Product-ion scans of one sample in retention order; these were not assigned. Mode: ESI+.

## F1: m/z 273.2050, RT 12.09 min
|Mass|rel_int|
|:-:|:-:|
|161.070|100|
|143.042|76|
|241.179|15|
|129.068|7|
|245.252|3|
|255.188|3|
|230.202|2|
|243.143|2|
|229.194|2|
|215.229|2|
|227.261|2|
|228.164|1|
|231.197|1|
|141.938|1|
|115.114|1|
|259.174|1|

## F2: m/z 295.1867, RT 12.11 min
|Mass|rel_int|
|:-:|:-:|
|232.878|100|
|183.015|98|
|277.315|35|
|251.053|6|
|267.108|6|
|234.024|5|
|250.277|5|
|259.256|5|
|264.172|4|
|279.310|4|
|238.299|4|
|286.902|3|
|237.177|3|
|281.206|3|
|265.950|3|
|265.086|3|
|224.998|3|
|151.157|2|

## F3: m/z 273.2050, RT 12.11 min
|Mass|rel_int|
|:-:|:-:|
|161.069|100|
|143.085|71|
|241.199|15|
|129.156|7|
|111.039|3|
|230.141|3|
|255.277|3|
|228.173|2|
|245.171|2|
|215.135|2|
|227.200|2|
|229.116|2|
|263.902|1|
|161.928|1|
|242.147|1|
|243.120|1|
|214.233|1|
|244.171|1|

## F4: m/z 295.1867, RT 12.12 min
|Mass|rel_int|
|:-:|:-:|
|183.074|100|
|232.942|81|
|277.303|35|
|263.207|10|
|250.975|9|
|265.156|6|
|264.240|5|
|219.160|5|
|171.174|4|
|223.146|4|
|286.769|4|
|245.216|3|
|253.318|3|
|163.100|2|
|281.247|2|
|211.205|2|
|234.103|1|
|185.189|1|

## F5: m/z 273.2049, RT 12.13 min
|Mass|rel_int|
|:-:|:-:|
|161.081|100|
|143.063|72|
|241.195|16|
|129.051|7|
|111.067|4|
|228.254|2|
|229.120|2|
|255.268|2|
|231.290|2|
|162.100|2|
|230.214|2|
|243.151|2|
|227.173|1|
|245.219|1|

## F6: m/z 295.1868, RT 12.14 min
|Mass|rel_int|
|:-:|:-:|
|232.841|100|
|183.024|98|
|277.305|34|
|265.054|21|
|251.003|15|
|263.307|14|
|267.291|11|
|233.889|10|
|237.240|7|
|253.238|5|
|250.239|4|
|211.190|4|
|264.207|4|
|249.172|4|
|259.315|4|
|280.314|4|
|218.922|4|
|252.080|4|

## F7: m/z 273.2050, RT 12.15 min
|Mass|rel_int|
|:-:|:-:|
|161.077|100|
|143.103|76|
|241.207|17|
|129.063|7|
|111.077|4|
|228.225|2|
|255.219|2|
|227.262|2|
|230.208|2|
|217.275|2|
|214.201|2|
|229.179|2|
|215.104|2|
|243.134|2|
|244.190|2|
|231.216|2|
|245.108|1|
|163.108|1|

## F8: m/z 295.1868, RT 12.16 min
|Mass|rel_int|
|:-:|:-:|
|232.894|100|
|183.034|91|
|277.287|24|
|263.315|16|
|265.172|11|
|233.955|8|
|219.054|6|
|267.328|4|
|237.245|4|
|272.967|3|
|157.183|3|
|223.090|3|
|280.331|3|
|225.110|3|
|278.313|3|
|286.709|3|
|238.242|2|
|281.272|2|

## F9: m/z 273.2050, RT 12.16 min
|Mass|rel_int|
|:-:|:-:|
|161.076|100|
|143.081|67|
|241.162|15|
|129.138|5|
|111.100|4|
|230.210|2|
|229.166|2|
|228.197|2|
|215.118|2|
|244.267|2|
|245.204|2|
|227.199|1|
|243.120|1|
|258.958|1|
|242.214|1|
|217.158|1|
|161.910|1|

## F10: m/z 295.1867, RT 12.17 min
|Mass|rel_int|
|:-:|:-:|
|232.828|100|
|183.058|96|
|277.258|42|
|265.125|11|
|250.997|11|
|264.267|8|
|223.141|7|
|286.683|6|
|233.871|6|
|280.174|6|
|251.913|5|
|259.112|5|
|218.829|4|
|267.227|4|
|250.223|3|
|238.135|3|
|185.178|3|
|237.194|3|

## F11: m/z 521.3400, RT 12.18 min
|Mass|rel_int|
|:-:|:-:|
|502.524|100|
|503.428|87|
|185.205|4|
|504.242|4|
|258.245|2|
|443.377|2|
|461.372|1|

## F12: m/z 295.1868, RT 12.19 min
|Mass|rel_int|
|:-:|:-:|
|232.902|100|
|183.085|74|
|277.299|24|
|263.299|15|
|251.030|8|
|265.116|8|
|264.238|7|
|280.264|5|
|266.334|4|
|233.936|4|
|267.327|4|
|250.163|3|
|253.198|3|
|279.341|3|
|165.143|2|
|245.179|2|
|219.082|2|
|252.162|2|

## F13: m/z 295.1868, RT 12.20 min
|Mass|rel_int|
|:-:|:-:|
|232.931|100|
|183.073|55|
|277.323|29|
|263.274|13|
|265.071|12|
|250.986|7|
|233.977|7|
|264.233|5|
|266.017|4|
|258.966|4|
|179.213|3|
|280.281|3|
|267.261|3|
|219.066|3|
|241.149|2|
|171.109|2|
|252.235|2|
|237.237|2|

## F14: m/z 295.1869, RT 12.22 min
|Mass|rel_int|
|:-:|:-:|
|232.899|100|
|183.028|55|
|277.282|23|
|263.080|18|
|265.069|9|
|233.883|5|
|218.883|5|
|238.257|4|
|251.134|4|
|267.157|4|
|239.208|3|
|280.150|3|
|199.045|3|
|225.189|3|
|281.221|3|
|264.143|3|
|223.033|2|
|265.973|2|

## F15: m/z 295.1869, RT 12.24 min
|Mass|rel_int|
|:-:|:-:|
|232.883|100|
|183.026|62|
|277.200|25|
|263.187|14|
|234.005|11|
|251.060|7|
|265.227|7|
|267.174|5|
|253.231|5|
|245.291|3|
|262.185|3|
|281.129|3|
|221.244|3|
|252.267|3|
|249.313|2|
|266.229|2|
|218.988|2|
|185.133|2|

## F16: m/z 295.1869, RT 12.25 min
|Mass|rel_int|
|:-:|:-:|
|232.871|100|
|183.032|46|
|277.289|24|
|263.330|10|
|265.057|9|
|233.885|7|
|264.265|5|
|252.249|5|
|267.202|4|
|280.241|4|
|266.233|3|
|237.216|3|
|218.923|3|
|253.254|3|
|238.261|2|
|225.239|2|
|235.119|2|
|245.292|2|

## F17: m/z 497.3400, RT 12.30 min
|Mass|rel_int|
|:-:|:-:|
|478.676|100|
|479.523|58|
|185.147|5|
|480.267|1|
|258.253|1|

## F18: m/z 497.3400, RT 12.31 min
|Mass|rel_int|
|:-:|:-:|
|478.662|100|
|479.398|32|
|185.116|4|

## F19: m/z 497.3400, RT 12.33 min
|Mass|rel_int|
|:-:|:-:|
|479.368|100|
|185.120|8|
|258.206|2|
|419.373|1|

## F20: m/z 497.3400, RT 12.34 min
|Mass|rel_int|
|:-:|:-:|
|184.095|100|
|479.374|96|
|185.067|8|
|480.121|3|
|258.172|2|

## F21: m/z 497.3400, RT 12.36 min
|Mass|rel_int|
|:-:|:-:|
|184.091|100|
|479.367|93|
|185.067|9|
|480.075|4|
|258.160|2|

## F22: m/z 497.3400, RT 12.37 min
|Mass|rel_int|
|:-:|:-:|
|478.585|100|
|184.071|31|
|479.354|27|
|185.076|2|

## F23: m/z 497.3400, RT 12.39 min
|Mass|rel_int|
|:-:|:-:|
|478.685|100|
|479.418|28|
|185.142|3|
|480.305|1|

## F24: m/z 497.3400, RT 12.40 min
|Mass|rel_int|
|:-:|:-:|
|479.384|100|
|185.076|10|
|480.060|5|
|258.221|3|
|419.381|1|

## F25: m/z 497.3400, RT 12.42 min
|Mass|rel_int|
|:-:|:-:|
|478.684|100|
|479.520|59|
|185.129|3|

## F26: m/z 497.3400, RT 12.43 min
|Mass|rel_int|
|:-:|:-:|
|478.654|100|
|479.550|54|
|185.123|4|
|480.212|1|
|258.204|1|

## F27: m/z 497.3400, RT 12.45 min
|Mass|rel_int|
|:-:|:-:|
|184.093|100|
|479.409|77|
|185.059|8|
|258.193|2|
|419.372|1|

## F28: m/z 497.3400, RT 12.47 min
|Mass|rel_int|
|:-:|:-:|
|478.680|100|
|479.431|39|
|185.136|3|

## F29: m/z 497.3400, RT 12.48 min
|Mass|rel_int|
|:-:|:-:|
|184.131|100|
|479.334|62|
|185.087|6|
|479.998|3|
|258.187|1|

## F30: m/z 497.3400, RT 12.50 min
|Mass|rel_int|
|:-:|:-:|
|478.651|100|
|479.412|25|
|185.116|2|

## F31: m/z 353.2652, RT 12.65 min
|Mass|rel_int|
|:-:|:-:|
|323.177|100|
|293.054|81|
|324.927|67|
|321.324|50|
|309.260|47|
|297.194|36|
|310.251|31|
|307.357|29|
|281.300|24|
|311.163|18|
|177.145|15|
|337.302|13|
|334.352|12|
|341.054|12|
|266.062|12|
|176.130|12|
|280.333|11|
|188.217|9|

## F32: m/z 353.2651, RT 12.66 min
|Mass|rel_int|
|:-:|:-:|
|323.107|100|
|321.363|81|
|293.050|79|
|336.381|64|
|320.363|56|
|325.113|52|
|296.710|32|
|322.269|27|
|308.370|26|
|311.335|23|
|341.152|20|
|309.177|20|
|279.246|18|
|324.173|17|
|151.155|17|
|217.231|17|
|334.888|16|
|337.292|16|

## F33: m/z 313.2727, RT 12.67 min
|Mass|rel_int|
|:-:|:-:|
|257.311|100|
|95.130|42|
|239.264|42|
|109.139|40|
|123.145|26|
|281.256|17|
|137.109|16|
|221.244|11|
|151.130|8|
|165.146|8|
|125.140|7|
|111.150|7|
|103.095|5|
|201.177|4|
|187.100|4|
|139.137|3|
|284.939|3|
|173.199|3|

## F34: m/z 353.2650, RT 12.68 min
|Mass|rel_int|
|:-:|:-:|
|309.201|100|
|293.082|88|
|323.033|65|
|321.352|63|
|325.110|42|
|310.310|35|
|281.171|30|
|338.298|28|
|308.342|27|
|341.309|24|
|176.218|23|
|323.990|23|
|307.347|22|
|296.847|20|
|334.794|17|
|311.201|15|
|201.251|15|
|353.269|14|

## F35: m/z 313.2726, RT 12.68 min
|Mass|rel_int|
|:-:|:-:|
|257.296|100|
|239.257|48|
|95.121|44|
|109.137|39|
|123.131|28|
|281.278|19|
|137.146|16|
|221.243|10|
|151.143|9|
|125.119|9|
|165.140|7|
|103.138|5|
|139.135|5|
|187.126|4|
|263.231|4|
|117.076|4|
|173.192|3|
|285.066|3|

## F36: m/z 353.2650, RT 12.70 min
|Mass|rel_int|
|:-:|:-:|
|335.321|100|
|293.035|70|
|322.964|66|
|325.141|59|
|321.267|57|
|309.322|43|
|307.309|42|
|281.286|31|
|308.303|27|
|350.332|24|
|297.298|18|
|202.107|15|
|349.247|13|
|175.149|12|
|203.210|11|
|298.056|11|
|164.038|11|
|295.223|10|

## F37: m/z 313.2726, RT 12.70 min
|Mass|rel_int|
|:-:|:-:|
|257.295|100|
|239.271|44|
|109.123|38|
|123.141|27|
|281.314|19|
|137.129|16|
|221.228|9|
|151.199|8|
|125.139|6|
|165.162|6|
|103.120|6|
|139.123|5|
|187.083|4|
|263.287|4|
|173.129|3|
|201.092|3|
|117.136|3|
|285.050|3|

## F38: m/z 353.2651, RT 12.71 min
|Mass|rel_int|
|:-:|:-:|
|293.025|100|
|321.372|67|
|323.104|65|
|325.058|62|
|320.327|40|
|307.254|38|
|309.259|36|
|311.256|35|
|308.190|25|
|350.336|24|
|310.290|23|
|297.361|21|
|306.286|21|
|322.248|20|
|334.286|13|
|217.104|10|
|279.040|9|
|281.037|9|

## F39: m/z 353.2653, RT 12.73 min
|Mass|rel_int|
|:-:|:-:|
|325.140|100|
|293.037|97|
|335.376|85|
|323.097|85|
|309.121|79|
|307.309|54|
|308.321|51|
|311.018|46|
|281.215|44|
|306.379|43|
|310.216|37|
|295.199|37|
|334.354|34|
|264.182|32|
|338.175|31|
|336.413|29|
|280.232|28|
|297.320|25|

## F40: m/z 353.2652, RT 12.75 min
|Mass|rel_int|
|:-:|:-:|
|323.008|100|
|325.120|81|
|293.021|80|
|309.282|67|
|335.399|62|
|310.295|62|
|321.328|54|
|337.383|40|
|294.272|37|
|279.322|26|
|295.346|20|
|281.308|18|
|322.314|18|
|308.339|18|
|326.260|17|
|223.117|15|
|317.377|14|
|311.015|13|

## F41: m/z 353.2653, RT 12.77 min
|Mass|rel_int|
|:-:|:-:|
|309.230|100|
|322.810|97|
|335.400|59|
|292.992|54|
|321.308|54|
|325.189|50|
|306.338|47|
|310.339|39|
|320.374|38|
|308.336|36|
|307.276|29|
|311.104|26|
|295.324|26|
|297.215|23|
|337.207|21|
|336.275|20|
|338.735|15|
|267.245|14|

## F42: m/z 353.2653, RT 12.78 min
|Mass|rel_int|
|:-:|:-:|
|293.198|100|
|335.334|90|
|325.072|69|
|322.988|51|
|307.300|45|
|306.268|43|
|309.051|40|
|308.227|35|
|322.239|32|
|297.283|29|
|338.404|29|
|321.191|28|
|279.247|28|
|311.143|25|
|336.403|18|
|334.383|17|
|320.349|16|
|310.314|15|

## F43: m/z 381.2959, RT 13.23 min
|Mass|rel_int|
|:-:|:-:|
|363.427|100|
|372.077|78|
|336.390|51|
|321.294|42|
|325.306|40|
|349.317|38|
|335.145|29|
|283.284|26|
|291.202|25|
|351.133|21|
|269.149|21|
|337.382|20|
|353.129|19|
|345.208|19|
|323.385|17|
|338.348|17|
|366.313|17|
|297.301|13|

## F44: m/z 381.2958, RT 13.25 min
|Mass|rel_int|
|:-:|:-:|
|349.372|100|
|363.406|82|
|336.350|79|
|372.293|58|
|325.341|54|
|321.330|49|
|353.057|34|
|338.391|33|
|335.250|28|
|337.321|27|
|307.351|25|
|295.345|19|
|350.315|18|
|351.374|18|
|322.219|18|
|293.320|16|
|291.308|16|
|343.689|16|

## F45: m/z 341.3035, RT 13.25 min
|Mass|rel_int|
|:-:|:-:|
|285.341|100|
|109.135|28|
|123.132|24|
|267.292|24|
|111.127|17|
|137.131|14|
|249.310|10|
|151.132|6|
|125.156|5|
|201.128|5|
|165.143|5|
|187.100|5|
|103.101|4|
|215.239|3|
|229.191|3|
|179.127|3|
|173.211|3|
|139.115|3|

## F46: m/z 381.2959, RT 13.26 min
|Mass|rel_int|
|:-:|:-:|
|336.391|100|
|321.276|56|
|353.200|54|
|325.242|53|
|372.408|36|
|307.340|31|
|365.737|30|
|189.225|27|
|269.034|24|
|322.152|23|
|351.247|21|
|282.296|20|
|291.195|20|
|227.207|16|
|209.985|15|
|295.308|15|
|213.222|15|
|261.728|14|

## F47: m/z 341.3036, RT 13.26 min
|Mass|rel_int|
|:-:|:-:|
|109.135|100|
|267.329|98|
|123.138|88|
|137.175|63|
|249.313|36|
|151.162|31|
|165.149|16|
|309.221|16|
|187.136|15|
|201.152|14|
|229.250|13|
|103.085|13|
|179.177|13|
|139.138|10|
|153.200|10|
|121.111|9|
|117.150|9|
|193.208|9|

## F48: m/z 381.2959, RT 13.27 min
|Mass|rel_int|
|:-:|:-:|
|321.344|100|
|348.357|97|
|349.302|84|
|291.202|76|
|325.192|58|
|209.248|50|
|335.370|49|
|211.176|43|
|372.299|37|
|364.284|36|
|305.273|33|
|269.120|32|
|309.342|30|
|185.134|28|
|339.421|24|
|324.352|20|
|322.218|20|
|319.097|18|

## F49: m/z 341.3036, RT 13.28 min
|Mass|rel_int|
|:-:|:-:|
|285.352|100|
|109.137|30|
|267.306|26|
|123.123|23|
|111.113|17|
|137.111|14|
|249.263|9|
|165.171|6|
|125.096|5|
|215.228|4|
|309.273|4|
|187.101|4|
|201.222|4|
|179.153|3|
|173.129|3|
|229.194|3|
|117.106|3|
|103.140|3|

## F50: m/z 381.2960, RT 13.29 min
|Mass|rel_int|
|:-:|:-:|
|349.365|100|
|363.417|46|
|291.239|42|
|269.208|40|
|325.166|34|
|351.858|33|
|324.044|31|
|199.233|26|
|373.183|21|
|371.323|20|
|294.253|20|
|338.417|19|
|337.151|18|
|128.978|18|
|307.294|17|
|336.354|17|
|240.155|17|
|277.084|15|

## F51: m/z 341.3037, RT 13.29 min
|Mass|rel_int|
|:-:|:-:|
|285.347|100|
|267.287|26|
|109.121|26|
|123.133|23|
|111.112|16|
|137.134|15|
|249.256|9|
|151.149|6|
|215.179|5|
|165.183|5|
|187.133|4|
|193.212|4|
|135.088|4|
|229.185|3|
|201.106|3|
|179.127|3|
|153.149|3|
|103.099|3|

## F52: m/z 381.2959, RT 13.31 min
|Mass|rel_int|
|:-:|:-:|
|321.363|100|
|325.260|56|
|305.169|55|
|336.331|46|
|335.236|39|
|291.286|23|
|269.202|23|
|247.237|14|
|279.170|14|
|137.175|13|
|249.178|11|
|309.282|10|
|303.703|9|
|365.280|9|
|281.331|9|
|362.247|9|
|372.759|8|
|242.207|8|

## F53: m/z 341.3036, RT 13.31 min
|Mass|rel_int|
|:-:|:-:|
|285.339|100|
|109.149|28|
|123.140|24|
|111.151|19|
|151.173|9|
|165.186|5|
|201.169|5|
|215.165|5|
|125.139|5|
|187.167|4|
|173.155|4|
|285.988|3|
|179.198|3|
|103.135|3|
|229.227|3|
|139.138|3|
|149.170|2|
|309.351|2|

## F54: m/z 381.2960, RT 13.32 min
|Mass|rel_int|
|:-:|:-:|
|363.345|100|
|349.428|59|
|283.190|55|
|235.031|42|
|362.331|39|
|282.307|39|
|269.208|37|
|339.267|31|
|337.346|29|
|322.074|27|
|366.415|27|
|285.358|25|
|361.213|24|
|350.264|24|
|336.305|24|
|345.296|24|
|325.268|24|
|323.335|23|

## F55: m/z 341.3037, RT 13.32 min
|Mass|rel_int|
|:-:|:-:|
|285.299|100|
|109.117|27|
|267.297|23|
|123.129|23|
|111.134|16|
|137.129|15|
|249.293|10|
|151.134|6|
|187.098|5|
|165.158|5|
|125.101|5|
|201.129|4|
|215.171|4|
|179.101|3|
|229.214|3|
|153.151|3|
|149.172|3|
|173.083|3|

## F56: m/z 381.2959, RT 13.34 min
|Mass|rel_int|
|:-:|:-:|
|321.379|100|
|349.397|35|
|336.371|21|
|325.250|20|
|269.062|16|
|353.207|15|
|339.269|15|
|335.402|14|
|334.359|13|
|367.209|9|
|135.058|9|
|322.275|9|
|280.244|8|
|210.018|8|
|264.233|6|
|199.134|6|
|350.426|5|
|351.369|5|

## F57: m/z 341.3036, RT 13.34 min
|Mass|rel_int|
|:-:|:-:|
|109.140|100|
|151.195|32|
|165.165|17|
|187.134|17|
|125.139|17|
|103.112|14|
|135.112|12|
|173.192|11|
|149.116|11|
|193.249|9|
|117.153|9|
|153.153|7|
|167.207|7|
|163.197|6|
|295.332|6|
|309.348|6|
|323.397|6|
|159.158|5|

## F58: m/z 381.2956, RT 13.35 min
|Mass|rel_int|
|:-:|:-:|
|321.369|100|
|363.395|51|
|349.328|36|
|320.037|33|
|372.812|27|
|237.097|27|
|371.389|25|
|183.079|20|
|269.272|20|
|367.317|18|
|234.974|15|
|365.775|14|
|293.179|12|
|335.333|12|
|279.088|12|
|336.217|12|
|337.384|11|
|338.323|10|

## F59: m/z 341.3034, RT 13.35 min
|Mass|rel_int|
|:-:|:-:|
|285.331|100|
|109.137|32|
|267.283|27|
|123.108|24|
|137.119|15|
|249.280|10|
|151.166|8|
|125.144|5|
|187.100|5|
|215.177|5|
|201.198|4|
|193.247|4|
|165.109|4|
|173.076|4|
|103.125|4|
|179.179|3|
|153.050|3|
|135.122|2|

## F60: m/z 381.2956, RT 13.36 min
|Mass|rel_int|
|:-:|:-:|
|321.337|100|
|363.385|80|
|372.163|56|
|345.400|28|
|372.840|25|
|335.398|24|
|349.345|22|
|306.369|20|
|283.356|20|
|291.187|17|
|269.094|15|
|185.155|14|
|285.192|14|
|325.226|13|
|317.690|13|
|322.219|13|
|377.228|13|
|280.329|10|

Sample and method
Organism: Homo sapiens
Instrument: LTQ Orbitrap Velos (Thermo Scientific)
Material: maternal plasma
Dataset: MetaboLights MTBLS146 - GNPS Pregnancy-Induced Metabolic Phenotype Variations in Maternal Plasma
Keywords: Homo sapiens
MassIVE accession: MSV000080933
